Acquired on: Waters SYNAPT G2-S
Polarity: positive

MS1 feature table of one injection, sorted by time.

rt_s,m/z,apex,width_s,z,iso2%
1348,759.5674,7.4e2,70,1,71
1348,504.1073,6.3e2,37,-,-
1348,539.1608,5.9e2,63,-,-
1348,829.6457,5.4e2,32,-,-
1348,166.1347,3.9e2,80,-,-
1348,234.1857,3.9e2,61,-,-
1348,497.2250,3.6e2,29,-,-
1353,831.6738,1.9e3,37,-,-
1353,437.3116,7.7e2,24,-,-
1353,376.9313,6.3e2,150,-,-
1353,547.3616,5.7e2,92,-,-
1353,749.5208,4.8e2,22,-,-
1353,832.6274,3.9e2,29,-,-
1353,326.9648,3.8e2,87,-,-
1353,820.7322,3.2e2,25,-,-
1356,830.6743,8.2e2,61,-,-
1356,365.2768,6.8e2,111,-,-
1356,283.2649,6.1e2,41,-,-
1356,428.3731,6.0e2,63,-,-
1356,733.5419,4.6e2,53,-,-
1356,325.2109,4.2e2,22,-,-
1356,299.1623,4.0e2,70,-,-
1356,179.0362,3.5e2,29,-,-
1361,788.6119,6.2e2,173,-,-
1361,805.4133,5.6e2,82,-,-
1361,322.1353,5.5e2,173,-,-
1361,693.4399,4.9e2,25,-,-
1361,759.5538,4.7e2,36,-,-
1361,848.7692,4.5e2,70,-,-
1361,431.0855,4.1e2,29,-,-
1361,359.2395,4.0e2,54,-,-
1365,843.6761,1.9e3,44,-,-
1365,837.2314,7.3e2,25,-,-
1365,839.6215,6.9e2,78,-,-
1365,509.3567,6.5e2,99,-,-
1365,732.1376,6.1e2,119,-,-
1365,816.6409,5.7e2,36,-,-
1365,706.4991,5.6e2,73,-,-
1365,737.4779,5.3e2,29,-,-
1365,379.1944,4.8e2,49,-,-
1365,292.1909,4.3e2,58,-,-
1365,802.6336,4.1e2,24,-,-
1365,811.6119,3.8e2,32,-,-
1365,815.6113,3.7e2,58,-,-
1365,327.1950,3.1e2,46,-,-
1368,839.6494,6.8e2,58,-,-
1368,517.3368,5.1e2,73,-,-
1368,751.5626,5.1e2,58,-,-
1368,761.5971,4.8e2,34,-,-
1368,335.3412,3.6e2,29,-,-
1368,370.3859,3.2e2,32,-,-
1373,629.3043,6.3e2,32,-,-
1373,668.6280,5.7e2,66,-,-
1373,811.5842,5.7e2,37,-,-
1373,803.6319,5.0e2,53,-,-
1373,410.2810,4.9e2,32,-,-
1373,246.1820,4.1e2,37,-,-
1373,849.4479,3.8e2,41,-,-
1377,457.2741,7.5e2,41,-,-
1377,846.7102,7.3e2,65,-,-
1377,750.5235,6.8e2,41,-,-
1377,773.5805,6.1e2,24,-,-
1377,745.5577,5.8e2,104,-,-
1377,221.0837,5.7e2,58,-,-
1377,323.1969,5.7e2,116,-,-
1377,842.6766,5.5e2,41,-,-
1377,703.5048,5.1e2,82,-,-
1377,523.5988,4.0e2,78,-,-
1377,516.5434,3.7e2,41,-,-
1381,688.2053,1.7e3,29,-,-
1381,701.4168,1.1e3,87,-,-
1381,829.6791,8.7e2,46,-,-
1381,703.4191,5.3e2,82,-,-
1381,441.3211,4.5e2,29,-,-
1381,705.4907,4.4e2,25,-,-
1385,585.2891,1.2e3,46,-,-
1385,351.0994,7.2e2,194,-,-
1385,369.4290,6.8e2,107,-,-
1385,693.4530,6.0e2,58,-,-
1385,788.6278,5.4e2,34,-,-
1385,283.1762,4.6e2,100,-,-
1385,423.2200,4.3e2,37,-,-
1385,804.6012,3.8e2,32,-,-
1385,269.2662,3.7e2,32,-,-
1385,838.6129,3.4e2,37,-,-
1390,696.6488,6.5e2,90,-,-
1390,787.5822,6.3e2,73,-,-
1390,266.9993,5.9e2,123,-,-
1390,813.5999,5.8e2,49,-,-
1390,537.4865,5.3e2,78,-,-
1390,534.3471,4.4e2,29,-,-
1390,827.6641,4.4e2,41,-,-
1390,794.7170,3.9e2,58,-,-
1390,503.3037,3.5e2,29,-,-
1393,780.1634,9.9e2,46,-,-
1393,824.7663,5.3e2,25,-,-
1393,342.0187,5.0e2,112,-,-
1393,101.9504,4.6e2,107,-,-
1393,810.7519,4.3e2,63,-,-
1393,416.0357,3.8e2,41,-,-
1393,373.2183,3.7e2,29,-,-
1397,830.6653,8.1e2,90,-,-
1397,665.4223,6.9e2,182,1,-
1397,719.5197,6.0e2,53,-,-
1397,225.2073,5.2e2,25,-,-
1397,539.1659,5.0e2,17,-,-
1397,207.1858,4.6e2,49,-,-
1397,441.2954,4.1e2,73,-,-
1397,457.3029,3.8e2,58,-,-
1402,845.6850,1.6e3,54,-,-
1402,318.7192,6.0e2,54,-,-
1402,250.1913,5.6e2,177,-,-
1402,430.0889,5.5e2,202,-,-
1402,278.1090,4.9e2,29,-,-
1402,144.9283,3.6e2,83,-,-
1405,844.6848,1.1e3,70,-,-
1405,561.3788,5.6e2,25,-,-
1405,483.1745,5.4e2,32,-,-
1405,116.8916,5.2e2,187,-,-
1405,331.1524,4.8e2,42,-,-
1405,211.1809,4.4e2,61,-,-
1405,692.4871,4.3e2,32,-,-
1405,533.3067,4.0e2,34,-,-
1410,762.2080,1.3e3,37,-,-
1410,309.2171,7.5e2,66,-,-
1410,801.6199,7.5e2,63,-,-
1410,649.4166,4.9e2,37,-,-
1410,271.1523,4.9e2,49,-,-
1410,195.1222,4.7e2,32,-,-
1410,308.2172,4.4e2,66,-,-
1410,175.1448,3.9e2,25,-,-
1410,796.7340,3.8e2,29,-,-
1414,829.6516,8.2e2,41,-,-
1414,459.4676,7.7e2,32,-,-
1414,603.5253,6.2e2,109,-,-
1414,748.5505,6.1e2,53,-,-
1414,360.9583,5.8e2,136,-,-
1414,283.0486,5.2e2,70,-,-
1414,455.2094,3.7e2,29,-,-
1414,354.2849,3.7e2,49,-,-
1414,777.5723,3.5e2,36,-,-
1419,331.2131,9.0e2,37,-,-
1419,407.3364,5.2e2,128,-,-
1419,719.5295,4.2e2,25,-,-
1419,607.3815,4.0e2,54,-,-
1419,429.3182,3.3e2,29,-,-
1422,813.6180,1.4e3,37,-,-
1422,762.5669,7.6e2,37,-,-
1422,343.0731,7.0e2,136,-,-
1422,753.2335,6.3e2,46,-,-
1422,545.3814,4.2e2,20,-,-
1422,845.6622,4.0e2,17,-,-
1426,429.2369,1.1e3,78,-,-
1426,322.1325,7.0e2,33,-,-
1426,839.6528,6.0e2,61,-,-
1426,603.5322,5.8e2,20,-,-
1426,787.6226,5.7e2,66,-,-
1426,761.5764,5.6e2,112,-,-
1426,709.4560,5.6e2,25,-,-
1426,323.1985,5.5e2,34,-,-
1426,509.3634,5.3e2,25,-,-
1426,655.3761,4.8e2,41,-,-
1426,504.1070,4.6e2,70,-,-
1426,262.9810,4.6e2,20,-,-
1426,775.5813,4.3e2,66,-,-
1431,487.5008,7.6e2,75,-,-
1431,549.4863,6.5e2,78,-,-
1431,523.2985,5.4e2,45,-,-
1431,470.5785,4.9e2,42,-,-
1431,368.8602,3.9e2,49,-,-
1431,193.1705,3.9e2,71,-,-
1434,717.3663,6.6e2,277,-,-
1434,383.2527,5.7e2,46,-,-
1434,774.5960,4.8e2,66,-,-
1439,382.2542,1.2e3,78,-,-
1439,842.6648,9.2e2,45,-,-
1439,439.1986,8.6e2,66,-,-
1439,567.3284,5.7e2,123,-,-
1439,717.3567,5.5e2,75,-,-
1439,789.5957,5.0e2,22,-,-
1439,188.1275,3.2e2,29,-,-
1443,830.6742,9.5e2,45,-,-
1443,816.6366,8.2e2,33,-,-
1443,835.5957,7.0e2,78,-,-
1443,428.3710,6.3e2,73,-,-
1443,760.5822,5.7e2,63,-,-
1443,190.1442,3.8e2,37,-,-
1443,104.1080,3.0e2,25,-,-
1448,811.5149,4.7e2,34,-,-
1448,652.4125,4.1e2,45,-,-
1451,717.5152,7.0e2,107,-,-
1451,761.5984,5.2e2,49,-,-
1451,573.4134,3.6e2,49,-,-
1451,740.4662,3.4e2,37,-,-
1455,307.2021,7.8e2,75,-,-
1455,527.2464,6.9e2,128,-,-
1455,431.3926,5.1e2,107,-,-
1455,175.1454,4.2e2,21,-,-
1455,749.5093,3.5e2,34,-,-
1460,804.6699,5.2e2,34,-,-
1460,308.2202,4.2e2,34,-,-
1463,369.4270,5.7e2,34,-,-
1463,415.2810,4.4e2,75,-,-
1468,844.6710,6.8e2,34,-,-
1468,323.1946,6.6e2,41,-,-
1468,813.5911,6.5e2,65,-,-
1468,689.1983,6.2e2,119,-,-
1468,441.3197,4.0e2,36,-,-
1472,815.6150,6.2e2,51,-,-
1472,389.3960,4.8e2,41,-,-
1472,380.2920,4.2e2,25,-,-
1477,818.6692,1.3e3,75,-,-
1480,461.1961,5.1e2,24,-,-
1480,325.1875,4.6e2,29,-,-
